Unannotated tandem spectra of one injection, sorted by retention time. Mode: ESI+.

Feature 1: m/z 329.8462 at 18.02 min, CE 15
50-100% | 214.9140, 217.8418, 249.8296, 249.8373, 250.8336, 275.8496
15-50% | 118.9187, 144.9326, 149.9051, 196.8542, 198.8453, 204.9171, 213.8313, 214.8331, 232.8288, 236.8519, 249.8241, 250.8224, 254.8663, 266.8397, 270.9182, 285.8532

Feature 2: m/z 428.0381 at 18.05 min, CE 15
50-100% | 136.0634
15-50% | 144.8832, 157.0994, 164.9146, 206.9017, 209.8488, 218.8766, 228.0883, 239.9703, 247.8045, 260.2577, 275.8049, 288.7909, 296.9594, 299.1855, 313.8131, 322.7958, 322.9397, 323.8253, 346.7612, 362.8190, 395.7870

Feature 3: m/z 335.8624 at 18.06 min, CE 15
50-100% | 178.0701, 187.8333, 206.8992, 206.9052, 259.8461, 261.8555, 327.0890
15-50% | 124.9921, 138.9415, 141.0002, 171.8586, 186.8338, 190.8447, 204.8358, 206.8269, 224.9076, 224.9187, 257.8618, 276.8499, 298.8530, 317.8477, 321.1167

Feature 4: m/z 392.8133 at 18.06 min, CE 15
50-100% | 128.8959, 136.0623, 188.8615, 241.7847, 256.8759, 260.7864, 302.8427, 363.9940, 377.3913
15-50% | 158.9055, 203.9671, 222.7466, 257.0669, 263.8319, 264.8637, 271.8204, 274.8487, 294.8066, 300.8209, 331.8154, 360.0934, 374.0290

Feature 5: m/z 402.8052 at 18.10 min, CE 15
50-100% | 128.9559, 158.9566, 195.0699, 195.8688, 204.8315, 215.0719, 224.9107, 249.7913, 259.0611, 280.8017, 288.0218, 306.7932, 328.7999, 329.4084
15-50% | 175.8888, 190.8537, 218.8753, 244.8180, 291.9082, 314.8000, 350.8143, 358.7675

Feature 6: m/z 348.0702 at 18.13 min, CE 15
50-100% | 136.0622, 204.8339
15-50% | 248.1333, 250.8204, 267.8327, 284.8462, 311.8370
0-15% | 119.0348, 120.9737, 174.9058, 202.8348, 205.8300, 207.1981, 214.8586, 238.8445, 251.1047, 264.8778, 266.8322, 267.2376, 267.8219, 285.7565, 309.8549

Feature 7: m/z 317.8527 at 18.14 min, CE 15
50-100% | 132.9069, 154.8964, 194.8596, 254.8710
15-50% | 110.1384, 124.9921, 139.8622, 172.8572, 173.8676, 187.9453, 198.8448, 204.8933, 214.8811, 222.8443, 229.8593, 233.8425, 241.8465, 254.8569, 281.8657, 300.0122, 302.8409, 315.2450

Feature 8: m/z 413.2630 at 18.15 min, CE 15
50-100% | 136.0602, 204.8345, 259.7596, 265.8060, 301.8301, 329.8213, 352.4168
15-50% | 164.0223, 174.8561, 175.9369, 245.8868, 280.8154, 282.8112, 283.8172, 300.8262, 310.8081, 327.8052, 345.7943, 350.8306, 353.8291, 367.7550, 401.6941

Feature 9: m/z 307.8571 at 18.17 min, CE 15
50-100% | 209.8731
15-50% | 227.8892, 250.9022
0-15% | 145.1741, 162.9395, 185.8340, 188.8592, 192.8707, 196.8761, 204.8295, 209.9275, 210.2164, 210.8734, 210.8816, 225.8888, 227.8772, 227.8848, 228.8842, 249.8334, 250.8955, 251.9008, 270.9039

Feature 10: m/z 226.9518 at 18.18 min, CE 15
50-100% | 220.6978
15-50% | 165.1147, 169.8751, 198.9483, 224.5405

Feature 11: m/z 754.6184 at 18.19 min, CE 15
50-100% | 247.9870, 423.3585, 462.7426, 470.6952, 687.8941, 699.6419
15-50% | 162.9403, 400.8551, 443.1727, 523.1498, 531.1294, 558.7333, 558.7502, 573.3611, 600.6870, 602.6350, 603.8040, 618.5922, 625.6822, 640.7023, 645.6741, 681.2320

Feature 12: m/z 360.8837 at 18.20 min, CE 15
50-100% | 143.0335, 180.8950, 180.9235, 206.9024, 222.9064, 224.9056, 242.8734, 250.1219, 251.8293, 294.8222, 302.7886
15-50% | 164.9277, 212.8918, 225.8022, 230.9026, 248.8366, 258.8430, 284.8304, 287.8507, 289.8802, 313.0482, 317.8548

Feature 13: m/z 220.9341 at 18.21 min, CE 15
50-100% | 204.2092

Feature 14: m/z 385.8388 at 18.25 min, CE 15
50-100% | 138.9673, 192.8966, 200.9274, 224.9142, 239.1277, 251.1328, 252.8478, 256.8514, 264.1300, 264.8024, 266.7687, 266.8015, 286.7962, 299.8663, 304.8027, 353.7979
15-50% | 129.0702, 214.8783, 311.1464, 316.8240, 324.8290, 363.0231

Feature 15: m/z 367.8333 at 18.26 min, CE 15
50-100% | 130.0288, 143.8624, 189.8450, 335.1898, 359.9464
15-50% | 134.9415, 136.0636, 140.9867, 158.0430, 210.8400, 222.0915, 228.8944, 234.8765, 238.8692, 252.8590, 264.7953, 268.7713, 279.8018, 282.9964, 307.7971, 309.7871, 327.8058

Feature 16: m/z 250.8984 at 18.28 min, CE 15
50-100% | 107.9144, 132.9046, 234.0450
15-50% | 135.9090, 148.9249, 149.9052, 183.0954

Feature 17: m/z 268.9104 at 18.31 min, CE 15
50-100% | 156.8912, 177.8153, 204.9038, 209.8701, 209.8781
15-50% | 136.9722, 174.9164, 184.8594, 189.9077, 192.8699, 210.8696, 210.8816, 227.8870

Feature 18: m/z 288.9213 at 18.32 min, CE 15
50-100% | 123.8774, 128.1486, 144.8693, 178.9090, 215.0272, 218.8616, 279.9609
15-50% | 184.8867, 185.8358, 206.8991, 210.8783, 227.8803, 229.8939, 232.8316, 232.8659, 240.8714, 248.8446, 251.9122, 274.8564

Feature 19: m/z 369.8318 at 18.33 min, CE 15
50-100% | 112.0097, 234.8402, 274.8519, 291.2921, 293.7979, 311.8321, 336.8118, 344.1573
15-50% | 178.9090, 186.8352, 191.0651, 206.9431, 228.8546, 265.8056, 266.3153, 276.8607, 278.7912, 283.8510, 309.8218, 311.8022, 334.7792, 337.7946

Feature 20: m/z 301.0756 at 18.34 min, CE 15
50-100% | 172.8620, 172.8695, 255.8583, 268.8681
15-50% | 103.0268, 134.8942, 138.9156, 152.9026, 155.1550, 156.8903, 170.8695, 171.8859, 173.8668, 179.0845, 193.8712, 201.8916, 206.8991, 214.8759, 217.9627, 236.8316, 257.0108, 259.1033

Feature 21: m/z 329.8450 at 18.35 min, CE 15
50-100% | 111.0563, 139.9145, 140.9196, 158.9283, 186.8651, 195.8884, 199.8337, 214.8650, 233.8321, 240.8714, 241.8474, 248.8253, 249.2914, 249.8270, 249.8328, 269.8377, 271.8452, 272.8478, 289.8506, 311.0039
15-50% | 221.8536, 247.8338

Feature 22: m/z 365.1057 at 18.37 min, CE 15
50-100% | 176.8845, 204.8383, 209.8723, 214.9194, 229.1359, 236.2439, 242.8145, 248.8256, 254.8434, 257.8454, 300.8401, 317.1958, 327.8275, 365.1044
15-50% | 190.0456, 246.7960, 249.8227, 284.7975, 292.8047, 301.8034, 301.8465, 337.2191

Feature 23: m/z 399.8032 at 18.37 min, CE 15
50-100% | 234.0204, 240.8722, 265.8039, 268.8716, 295.8268
15-50% | 124.0909, 149.0224, 164.9277, 165.9463, 196.8819, 212.8745, 228.8232, 244.9041, 259.9069, 270.9146, 295.8042, 309.2919, 313.8393, 318.8608, 320.7594, 329.7950, 358.1361

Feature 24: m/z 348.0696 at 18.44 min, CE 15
50-100% | 136.0603, 204.8313
15-50% | 266.8341, 266.8386
0-15% | 112.9771, 136.9292, 162.0215, 190.9323, 191.8666, 206.8259, 211.8521, 211.8673, 213.8667, 222.8443, 238.8405, 250.8154, 251.8341, 266.8236, 271.3155, 310.8033, 312.8262, 327.8051

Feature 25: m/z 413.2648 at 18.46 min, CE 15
50-100% | 325.7960, 326.7976, 355.8051, 413.2613
15-50% | 140.9608, 177.0365, 201.8688, 202.0676, 218.8720, 230.9761, 238.8680, 262.8640, 274.9585, 278.8609, 282.8238, 301.8058, 306.7556, 308.8143, 329.8087, 339.8459, 380.8418, 395.8005

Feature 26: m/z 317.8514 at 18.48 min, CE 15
50-100% | 134.0602, 146.1617, 213.8730, 214.8890, 230.8819, 260.8459, 284.8811
15-50% | 109.0334, 144.9299, 151.9808, 154.8725, 172.8889, 178.9044, 195.8701, 211.8514, 216.9237, 225.1472, 254.8076, 254.8557, 260.8914, 278.8390, 287.8483

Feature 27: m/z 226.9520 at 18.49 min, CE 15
50-100% | 112.9224, 120.8364, 156.8885
15-50% | 112.8993, 149.9030, 150.8297

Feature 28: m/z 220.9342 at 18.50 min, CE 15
50-100% | 200.3764

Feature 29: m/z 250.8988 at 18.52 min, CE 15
50-100% | 135.8723, 149.9083, 150.9132, 152.9010
15-50% | 132.9035, 150.8181, 150.9180, 233.8332

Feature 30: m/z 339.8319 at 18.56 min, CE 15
50-100% | 169.0141, 199.8492, 204.8297, 241.7962, 274.7702, 279.8380, 326.9700
15-50% | 125.0574, 160.9938, 186.8323, 188.8633, 190.8809, 191.8291, 224.9138, 230.8295, 231.8422, 235.8666, 249.8264, 251.0239, 254.8439, 276.8587, 323.7704

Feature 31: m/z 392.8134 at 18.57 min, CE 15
50-100% | 156.8895, 212.8906, 288.8093
15-50% | 106.9536, 212.8547, 219.8787, 225.8921, 234.8465, 240.8672, 240.8813, 244.0738, 256.9048, 257.8243, 268.8107, 297.2797, 307.3225, 313.0190, 313.9734, 318.8226, 332.9911, 355.7560, 374.7977

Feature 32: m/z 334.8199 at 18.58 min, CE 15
50-100% | 100.9378, 186.8804, 187.8284, 187.8767, 189.8317, 206.8993, 213.1194, 220.8878, 220.9885, 222.8400, 225.8498, 228.8812, 246.8941, 248.8360, 252.8430, 252.9000, 253.8278, 273.8601, 278.8332, 282.8973, 299.8493
15-50% | 206.8515

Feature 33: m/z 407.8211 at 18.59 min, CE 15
50-100% | 197.0297, 264.7990, 326.7955
15-50% | 128.8723, 172.8928, 209.9079, 216.9042, 217.8670, 226.8918, 227.8114, 253.0877, 275.7805, 283.8354, 299.3633, 320.8564, 322.8320, 346.8062, 348.3829, 349.8625, 367.8235, 373.7925, 397.8831

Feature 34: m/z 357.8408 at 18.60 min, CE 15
50-100% | 149.1304, 206.8947, 249.8383, 268.1876
15-50% | 156.0955, 164.9306, 170.9831, 172.8630, 196.9156, 198.9286, 199.8956, 223.8282, 224.9143, 228.7787, 254.8495, 268.3093, 269.8293, 275.3277, 278.8150, 293.8310, 295.8471, 336.8114

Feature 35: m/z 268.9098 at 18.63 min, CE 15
50-100% | 117.0705, 156.8912, 189.8708, 232.9012, 252.9452
15-50% | 110.9834, 164.8617, 180.9480, 200.9398, 204.9077, 228.8905, 229.0159

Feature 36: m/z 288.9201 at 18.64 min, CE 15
50-100% | 163.0616, 176.9674, 211.8776, 212.8681, 212.8766, 229.8709
15-50% | 130.8685, 136.0655, 150.8572, 150.9151, 156.8903, 172.8616, 209.8489, 210.8712, 213.8974, 230.9259, 232.9078, 247.9181, 268.8642, 275.8511

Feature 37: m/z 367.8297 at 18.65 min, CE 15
50-100% | 140.0680, 177.0657, 195.9172, 211.8726, 219.8453, 222.8279, 242.0997, 250.8053, 251.8443, 277.9518, 282.8863, 300.9630, 308.8493, 310.3061, 334.8591, 346.7529
15-50% | 162.9407, 168.9640, 189.9810, 264.8018, 295.8230, 313.8470

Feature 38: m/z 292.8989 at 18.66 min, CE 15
50-100% | 146.0784, 171.8606, 190.8540, 204.8807, 209.8685, 210.8855, 211.9023, 215.0252, 231.8668, 253.8775
15-50% | 140.9116, 148.0623, 178.8680, 188.8407, 192.8718, 195.8682, 202.8683, 212.8366, 219.8819, 240.8802, 258.8932, 288.7641

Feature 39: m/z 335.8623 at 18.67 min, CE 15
50-100% | 133.8214, 206.9004, 261.8292, 269.7827, 273.8620, 292.8987, 329.1350
15-50% | 109.0500, 166.8030, 171.8702, 180.9031, 197.8214, 206.9047, 214.8283, 222.1003, 232.8158, 233.8572, 234.8425, 261.8475, 274.8281, 279.7119, 279.8652

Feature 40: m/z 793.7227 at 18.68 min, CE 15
50-100% | 550.6791, 696.0920, 739.1667
15-50% | 445.1054, 458.8179, 502.7521, 504.7233, 513.2305, 513.7157, 515.6744, 517.7616, 536.3036, 558.2399, 568.6433, 572.6691, 594.5851, 599.6373, 611.6624, 626.2849, 629.0856, 657.5993, 735.8163

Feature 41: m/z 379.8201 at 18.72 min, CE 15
50-100% | 186.8382, 207.1066, 245.1743, 271.8537, 339.7827
15-50% | 101.9834, 124.9920, 127.8883, 136.0629, 165.0174, 183.8420, 217.0864, 234.8553, 248.8321, 251.0731, 251.3001, 259.0222, 263.8282, 281.1721, 292.8529, 305.9395, 314.8413

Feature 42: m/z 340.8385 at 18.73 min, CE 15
50-100% | 118.9223, 189.8469, 191.0892, 191.8429, 205.1613, 264.8080, 278.0309
15-50% | 160.0047, 173.8413, 180.0788, 189.8736, 190.8355, 208.8464, 211.8958, 228.9098, 262.8611, 268.8464, 271.7388, 282.7753, 283.8094, 289.0142, 319.1987

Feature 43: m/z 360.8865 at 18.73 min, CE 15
50-100% | 136.0659, 180.8878, 198.8371, 201.8506, 212.8418, 225.9155, 226.9014, 238.8910, 248.8290, 250.8707, 256.8518, 274.8569, 276.8170, 277.8288, 285.8347, 289.7825, 301.8237, 302.7801, 309.7946, 320.7959
15-50% | 229.8648, 279.8397

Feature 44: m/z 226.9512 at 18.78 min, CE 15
50-100% | 127.9190, 150.9102, 184.3180

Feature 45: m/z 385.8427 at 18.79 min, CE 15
50-100% | 140.0695, 254.8400, 256.8460, 260.8402, 267.8396, 276.8182, 284.7947, 295.8275, 302.8324, 323.3895
15-50% | 120.0880, 177.8705, 235.8640, 249.8333, 264.8016, 265.8085, 277.7888, 305.0715, 307.8397, 312.8139, 317.8350, 323.8319

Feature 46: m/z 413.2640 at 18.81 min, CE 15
50-100% | 265.8051, 299.8211
15-50% | 162.9404, 164.9338, 192.8607, 210.8626, 246.8900, 251.8197, 256.8215, 261.7752, 264.8051, 267.8054, 277.7602, 279.7812, 281.7590, 282.8090, 327.8121, 344.8610, 347.8217, 349.7516, 355.7981, 413.2588

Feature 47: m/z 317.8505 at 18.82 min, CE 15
50-100% | 155.8599, 180.8925, 189.9308, 304.8041
15-50% | 132.9053, 158.8371, 170.8631, 173.8558, 191.1080, 191.8392, 217.8254, 220.8798, 246.9666, 247.0878, 248.8773, 250.8333, 253.8224, 260.8303, 266.9055, 277.8252, 286.7849, 299.8360

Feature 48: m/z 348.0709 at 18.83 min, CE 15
50-100% | 136.0606, 204.8343
15-50% | 132.9028, 137.0646, 148.0613, 202.9459, 211.9323, 248.8295, 249.8345, 266.8259, 267.8547
0-15% | 194.8813, 209.8689, 212.8450, 215.8431, 233.8843, 256.8390, 266.8358, 267.8332, 268.8249, 268.8499, 308.8452

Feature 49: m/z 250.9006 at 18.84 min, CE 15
50-100% | 135.9064, 149.9052, 152.9138, 171.8558, 172.8643, 188.8611, 236.0767

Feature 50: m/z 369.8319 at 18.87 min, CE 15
50-100% | 211.0822, 248.8260, 252.8287, 284.1060, 311.8300
15-50% | 109.0658, 140.9194, 187.8272, 219.1966, 219.8081, 224.8549, 249.8354, 250.8332, 251.8470, 270.8012, 283.8277, 284.9264, 292.8338, 296.8463, 325.0891, 330.8390, 348.0963

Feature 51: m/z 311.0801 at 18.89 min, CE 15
50-100% | 209.8701, 209.8764, 210.8751, 227.8834, 250.9006, 311.0766
15-50% | 108.0456, 134.8998, 155.8615, 156.0737, 158.9263, 179.0237, 198.0615, 205.8442, 211.8672, 235.8749, 245.8948, 248.8402, 251.8998, 252.9049, 253.8963, 294.8584

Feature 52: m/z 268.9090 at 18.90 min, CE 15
50-100% | 115.8840, 128.0493, 140.9580, 141.9777, 160.0855, 209.8744, 212.8705
15-50% | 167.9983, 210.8811, 233.8593, 234.8452

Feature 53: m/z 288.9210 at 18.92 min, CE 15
50-100% | 128.8734, 160.9928, 192.8614, 196.8763, 209.8742, 210.8740, 211.8547, 212.8675, 232.8325, 252.8895, 267.8485, 277.0317
15-50% | 168.0890, 170.9156, 200.8298, 204.8279, 211.8813, 212.8355, 212.8928, 229.8808, 232.9028, 251.2336

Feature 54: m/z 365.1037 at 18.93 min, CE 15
50-100% | 164.9299, 251.8409, 258.8289, 260.8824, 261.7700, 273.8181, 315.3628, 325.3846
15-50% | 186.0459, 194.0378, 209.8707, 211.8514, 213.8420, 229.8479, 243.1090, 268.9433, 282.8560, 289.8319, 289.8380, 328.3957, 329.8508, 333.8919

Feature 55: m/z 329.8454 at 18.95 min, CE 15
50-100% | 249.8312, 270.8449
15-50% | 105.9524, 114.9028, 135.0039, 175.1145, 175.8209, 175.8542, 190.8507, 191.8352, 201.9292, 206.8206, 227.8880, 231.8242, 240.8705, 242.8495, 244.8839, 251.8687, 267.8437, 270.8552, 274.9519, 287.8556

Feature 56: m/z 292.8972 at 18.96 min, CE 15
50-100% | 171.8710, 174.0739, 177.9471, 199.8502, 216.8288, 216.8377, 216.8959, 233.8248, 250.9123, 259.8971
15-50% | 128.8705, 137.8991, 140.8955, 190.8774, 202.9351, 206.8944, 210.8696, 216.8415, 228.8156, 234.9686, 258.8815

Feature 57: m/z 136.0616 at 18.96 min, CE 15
50-100% | 122.8785

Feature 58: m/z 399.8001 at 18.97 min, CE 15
50-100% | 177.8786, 188.8661, 202.9321, 231.7868, 288.7630, 300.7922
15-50% | 109.0748, 189.9806, 191.8574, 217.0527, 218.8673, 254.8463, 265.8015, 267.8476, 280.0944, 298.1175, 303.8306, 321.7521, 334.8165, 336.8658, 343.7479, 353.8447

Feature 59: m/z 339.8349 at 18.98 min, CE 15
50-100% | 127.8894, 171.8558, 188.8357, 205.8222, 205.8352, 207.9066, 220.8040, 222.9068, 243.0777, 267.8476, 305.8568
15-50% | 132.9015, 134.9399, 139.8884, 171.8616, 190.8832, 194.8330, 230.8994, 237.8249, 282.8127, 296.9182, 326.9596

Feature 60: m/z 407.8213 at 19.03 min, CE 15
50-100% | 164.0135, 175.0083, 264.8018, 276.8204, 326.7856
15-50% | 121.0314, 135.1127, 136.0635, 228.7920, 235.9984, 246.8552, 260.7735, 260.8475, 262.0260, 281.1062, 283.8133, 289.7997, 322.8036, 326.8020, 328.3535, 351.7518, 352.8344

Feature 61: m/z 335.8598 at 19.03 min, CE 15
50-100% | 158.8989, 186.8360, 188.8360, 188.8411, 200.8781, 205.8416, 206.8928, 206.8991, 224.9140, 240.8567, 244.8229, 257.8453, 264.8553, 292.9245, 299.8403
15-50% | 162.0829, 189.8348, 246.8876, 255.8490, 259.8322, 260.8372, 317.8545

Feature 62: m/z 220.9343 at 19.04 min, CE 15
50-100% | 151.9237, 156.8916, 187.3023

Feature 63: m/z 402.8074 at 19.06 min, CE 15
50-100% | 123.0454, 143.8610, 196.8835, 228.9310, 233.9262, 288.7608, 294.8014, 298.7990, 314.7663, 338.7983, 342.9950, 347.8153, 365.8253, 372.1110
15-50% | 174.8803, 188.8621, 220.0181, 255.8069, 270.8066, 287.9632, 291.7957, 320.7532

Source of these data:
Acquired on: Waters SYNAPT G2-S
